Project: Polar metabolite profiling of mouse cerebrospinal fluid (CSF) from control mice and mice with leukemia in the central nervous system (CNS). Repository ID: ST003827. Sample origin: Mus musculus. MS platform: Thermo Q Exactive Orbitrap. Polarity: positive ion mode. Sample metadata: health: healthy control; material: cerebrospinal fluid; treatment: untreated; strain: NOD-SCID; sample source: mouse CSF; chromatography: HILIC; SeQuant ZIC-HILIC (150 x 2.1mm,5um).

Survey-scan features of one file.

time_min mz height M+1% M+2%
9.13 149.071 2.6e6 - -
9.13 130.043 2.4e6 - -
9.13 189.123 2.3e6 - -
9.13 229.118 1.5e6 - -
9.13 209.092 9.3e5 - -
9.13 304.150 6.5e5 - -
9.13 187.107 4.9e5 - -
9.13 83.049 4.0e5 - -
9.13 358.072 3.9e5 - -
9.13 165.051 3.5e5 - -
9.15 284.076 1.4e6 - -
9.15 330.081 1.2e6 - -
9.15 146.092 1.2e6 - -
9.15 257.065 1.1e6 - -
9.15 130.042 1.1e6 - -
9.15 177.087 1.0e6 - -
9.15 329.134 7.7e5 - -
9.15 430.144 5.6e5 - -
9.15 252.086 4.9e5 - -
9.18 234.076 5.3e5 - -
9.18 254.102 4.4e5 - -
9.18 161.071 2.7e5 - -
9.21 169.097 2.5e6 - -
9.21 147.067 1.9e6 - -
9.21 225.123 1.0e6 - -
9.21 116.070 8.7e5 - -
9.21 130.040 6.9e5 - -
9.21 358.163 5.3e5 - -
9.21 233.092 5.2e5 - -
9.21 126.074 4.9e5 - -
9.21 170.058 2.6e5 - -
9.23 147.124 2.3e6 - -
9.23 131.047 2.3e6 - -
9.23 345.078 1.3e6 - -
9.23 130.058 1.0e6 - -
9.23 147.062 8.2e5 - -
9.23 108.044 7.8e5 - -
9.23 266.065 7.7e5 - -
9.23 85.052 4.4e5 - -
9.23 190.097 3.1e5 - -
